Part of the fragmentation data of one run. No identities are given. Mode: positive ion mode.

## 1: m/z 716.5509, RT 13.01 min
264.267;100 | 252.268;27 | 265.271;22 | 518.490;19 | 282.279;19 | 272.251;9 | 506.491;8 | 536.501;8 | 283.278;6 | 266.282;6 | 169.027;6 | 266.249;5 | 151.075;5 | 153.125;5 | 127.014;4 | 254.258;4 | 519.494;4 | 537.484;4 | 575.515;4 | 381.304;4 | 431.321;4 | 273.265;4

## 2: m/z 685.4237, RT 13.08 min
575.500;100 | 573.491;53 | 576.498;37 | 337.276;33 | 169.029;27 | 571.465;25 | 112.998;23 | 263.233;19 | 341.138;17 | 574.501;17 | 219.209;12 | 109.096;12 | 173.132;12 | 175.145;11 | 123.115;11 | 313.269;11 | 163.162;11

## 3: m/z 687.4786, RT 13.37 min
685.435;100 | 575.503;55 | 576.501;22 | 573.487;16 | 685.364;14 | 239.240;13 | 109.098;12 | 574.488;12 | 195.105;11 | 337.271;11 | 245.227;9 | 97.099;9 | 261.219;9 | 313.276;8 | 169.026;8 | 135.114;7 | 187.038;7 | 147.116;7 | 161.136;6 | 121.104;6 | 353.169;5 | 207.109;5

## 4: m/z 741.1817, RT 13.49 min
299.061;100 | 359.029;47 | 167.055;37 | 239.093;32 | 300.062;24 | 344.975;22 | 225.043;21 | 415.035;18 | 281.051;17 | 360.026;16 | 355.072;14 | 149.045;14 | 301.059;11 | 285.010;10 | 341.019;8 | 221.085;7 | 429.088;7 | 361.026;7 | 416.037;7 | 168.057;6 | 282.054;6 | 240.098;6

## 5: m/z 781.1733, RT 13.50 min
357.068;100 | 355.070;84 | 356.070;77 | 299.061;55 | 223.064;49 | 301.059;38 | 361.024;37 | 300.062;33 | 359.030;30 | 358.069;27 | 285.010;27 | 371.103;25 | 373.098;25 | 360.029;25 | 431.085;24 | 167.054;24 | 225.044;21 | 287.008;19 | 224.062;17 | 286.011;15 | 429.086;15 | 430.088;12

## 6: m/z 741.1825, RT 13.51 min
299.061;100 | 359.028;49 | 167.054;34 | 239.095;33 | 225.043;25 | 300.062;25 | 360.028;19 | 415.037;18 | 344.977;18 | 149.043;16 | 281.052;14 | 355.068;14 | 301.059;11 | 285.010;10 | 341.018;9 | 429.088;8 | 416.038;8 | 221.084;7 | 361.027;6 | 240.095;6 | 345.979;5 | 168.055;5

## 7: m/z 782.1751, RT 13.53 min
357.067;100 | 356.069;78 | 355.072;72 | 299.063;51 | 361.027;51 | 300.064;49 | 301.060;49 | 358.070;45 | 285.011;44 | 225.054;40 | 360.025;39 | 223.063;39 | 287.006;36 | 359.026;30 | 431.083;26 | 359.059;25 | 362.025;23 | 374.095;23 | 302.058;22 | 372.101;21 | 288.009;20 | 373.102;19

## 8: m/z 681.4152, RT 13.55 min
513.241;100 | 569.301;84 | 537.277;69 | 481.215;52 | 625.366;45 | 514.243;28 | 495.262;24 | 570.308;22 | 593.345;21 | 591.364;21 | 626.368;20 | 482.216;19 | 535.300;17 | 439.199;17 | 425.154;16 | 538.280;16 | 594.338;11 | 479.235;11 | 551.329;10 | 457.185;10 | 536.308;8 | 647.420;7

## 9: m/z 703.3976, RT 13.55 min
671.384;100 | 672.381;50 | 645.361;21 | 497.276;19 | 228.147;17 | 685.391;14 | 689.401;13 | 631.322;12 | 646.369;11 | 673.388;10 | 483.228;8 | 575.505;8 | 690.402;6 | 647.364;6 | 498.274;5 | 627.358;5 | 701.452;4 | 669.396;4 | 482.218;4 | 499.287;4 | 169.027;4 | 632.322;4

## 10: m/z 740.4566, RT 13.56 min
299.061;100 | 569.305;70 | 625.360;64 | 513.242;49 | 167.054;46 | 359.026;44 | 225.041;37 | 681.427;33 | 239.097;33 | 300.061;31 | 570.300;24 | 415.039;22 | 647.425;20 | 626.365;20 | 537.274;19 | 355.072;17 | 344.975;17 | 514.240;15 | 429.085;14 | 149.043;14 | 360.029;14 | 168.055;13

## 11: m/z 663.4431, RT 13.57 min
495.263;100 | 551.326;60 | 439.206;41 | 496.271;40 | 552.328;28 | 607.388;27 | 440.207;12 | 663.453;12 | 608.398;11 | 383.138;10 | 497.266;9 | 384.150;5 | 307.100;4 | 609.371;4 | 498.273;4 | 209.080;3 | 147.116;3 | 441.210;3 | 273.064;3

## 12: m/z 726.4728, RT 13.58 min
685.437;100 | 686.439;46 | 687.439;19 | 495.261;17 | 647.417;14 | 496.276;13 | 569.293;13 | 681.419;11 | 595.464;11 | 625.356;11 | 625.414;10 | 664.453;10 | 665.473;9 | 552.345;9 | 383.133;7 | 608.398;7 | 148.995;7 | 598.436;7 | 513.246;7 | 551.326;6 | 686.380;6 | 593.355;6

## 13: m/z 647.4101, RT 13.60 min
479.234;100 | 535.295;82 | 591.362;77 | 480.242;48 | 423.169;44 | 536.299;34 | 367.113;29 | 211.094;21 | 191.067;20 | 424.183;20 | 186.051;19 | 479.129;19

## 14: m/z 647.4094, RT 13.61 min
479.235;100 | 535.301;87 | 423.171;50 | 591.353;35 | 480.233;30 | 592.360;28 | 367.106;24 | 536.298;21 | 424.174;14 | 368.117;11 | 291.075;10 | 481.240;9 | 151.148;9 | 141.057;9 | 482.218;8 | 191.150;8 | 380.305;8 | 429.284;8 | 591.280;8

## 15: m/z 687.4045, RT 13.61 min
687.414;100 | 685.432;40 | 575.504;9 | 576.510;7 | 573.484;5 | 263.232;4 | 574.481;2 | 311.265;2 | 95.085;2 | 137.132;2 | 109.097;2 | 337.274;2 | 313.273;2 | 669.390;2 | 685.536;1 | 593.378;1 | 133.096;1 | 671.452;1 | 165.170;1

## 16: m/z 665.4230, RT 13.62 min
495.263;100 | 551.327;35 | 439.204;33 | 591.360;17 | 607.387;16 | 496.265;16 | 497.261;15 | 440.211;14 | 552.336;14 | 608.397;11 | 383.133;9 | 663.490;9 | 535.289;9 | 553.310;8 | 647.419;8 | 536.302;6 | 592.358;6 | 552.298;5 | 648.428;5 | 609.375;4 | 649.426;4 | 663.451;4

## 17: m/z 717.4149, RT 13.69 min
669.406;100 | 702.399;93 | 670.409;52 | 703.399;33 | 497.278;24 | 402.287;24 | 687.410;17 | 671.415;12 | 416.306;11 | 704.400;11 | 481.246;8 | 403.285;7 | 228.145;6 | 688.415;5 | 498.285;5 | 417.306;5 | 647.422;5 | 261.060;4 | 655.389;4 | 401.282;4 | 482.255;4 | 514.264;4

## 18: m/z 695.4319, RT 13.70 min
535.296;100 | 591.360;73 | 647.424;54 | 479.234;51 | 592.359;38 | 536.302;31 | 648.428;24 | 480.238;19 | 509.243;18 | 423.168;10 | 453.186;9 | 593.366;8 | 633.410;7 | 565.302;6 | 537.320;6 | 649.427;6 | 583.322;5 | 510.250;5 | 403.204;5 | 367.110;5 | 424.176;4 | 605.372;4

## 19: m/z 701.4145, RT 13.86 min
671.392;100 | 284.813;63 | 575.507;51 | 193.082;45 | 699.546;41 | 369.191;40 | 401.262;39 | 163.110;38 | 573.486;37 | 355.076;36 | 183.038;35 | 672.395;32

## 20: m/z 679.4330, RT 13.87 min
549.312;100 | 605.374;74 | 493.250;61 | 606.377;38 | 550.313;35 | 494.253;33 | 661.444;32 | 662.425;22 | 437.187;20 | 607.378;16 | 551.328;15 | 495.265;15 | 439.205;14 | 496.266;8 | 123.043;8 | 679.441;7 | 438.180;7 | 661.381;7 | 511.271;6 | 381.133;6 | 663.439;6 | 513.233;6

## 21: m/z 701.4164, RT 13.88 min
573.498;100 | 671.380;58 | 175.153;49 | 209.076;49 | 369.160;47 | 237.115;46 | 575.509;46

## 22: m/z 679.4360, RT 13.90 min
549.312;100 | 605.373;86 | 493.250;69 | 661.438;45 | 511.262;32 | 550.315;32 | 606.376;29 | 495.264;29 | 439.203;26 | 662.440;20 | 494.251;20 | 567.321;17 | 551.323;16 | 437.185;15 | 496.269;13 | 512.263;12 | 607.385;12 | 623.383;10 | 568.322;9 | 383.143;7 | 663.443;6 | 440.208;6

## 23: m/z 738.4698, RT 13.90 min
623.385;100 | 567.325;62 | 511.259;53 | 679.448;36 | 680.456;32 | 568.326;29 | 495.264;27 | 624.388;25 | 512.264;20 | 439.207;18 | 625.392;15 | 455.196;10 | 513.271;9 | 641.415;9 | 569.328;9 | 552.332;8 | 585.338;6 | 605.381;6 | 497.274;6 | 591.377;6 | 551.292;6 | 496.299;5

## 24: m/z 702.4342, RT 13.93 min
702.433;100 | 671.380;3 | 575.501;3 | 169.087;2 | 342.173;2 | 145.009;2 | 573.462;2 | 309.133;2 | 336.317;2 | 433.286;2 | 321.198;2 | 436.154;2

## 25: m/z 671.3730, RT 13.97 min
671.380;100 | 355.074;7 | 299.066;7 | 123.039;5 | 223.065;4 | 333.199;3 | 357.070;3 | 239.090;3 | 285.011;3 | 325.196;3 | 205.199;3 | 356.070;3

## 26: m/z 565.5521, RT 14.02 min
282.279;100 | 310.308;78 | 311.311;26 | 299.303;15 | 281.297;15 | 283.282;15 | 327.334;14 | 309.325;11 | 282.237;10 | 328.339;9 | 300.325;6 | 101.060;4

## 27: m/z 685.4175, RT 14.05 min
575.504;100 | 573.491;35 | 299.057;28 | 576.502;26 | 263.234;21 | 574.488;18 | 313.273;18 | 683.571;17 | 87.041;16 | 337.283;15 | 197.070;14 | 211.002;14

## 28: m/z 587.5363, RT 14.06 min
558.017;100 | 475.987;34 | 268.987;15 | 209.074;14 | 166.061;13 | 393.968;13 | 559.015;11 | 273.107;11

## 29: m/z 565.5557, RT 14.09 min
310.309;100 | 282.279;92 | 311.311;20 | 299.305;18 | 309.326;17 | 283.284;15 | 281.293;15 | 327.336;14 | 312.320;4 | 328.342;3 | 300.302;2

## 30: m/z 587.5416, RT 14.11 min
587.546;100 | 558.019;25 | 475.995;6 | 153.055;3 | 329.962;3 | 393.966;3 | 197.130;2 | 334.941;2 | 111.044;2 | 162.911;2

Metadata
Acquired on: maXis
Run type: blank
Title: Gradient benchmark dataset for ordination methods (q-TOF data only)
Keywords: Non targeted LC-MS/MS, metabolomics, Benchmarking dataset, Gradient benchmarking dataset, Pyramid benchmarking dataset
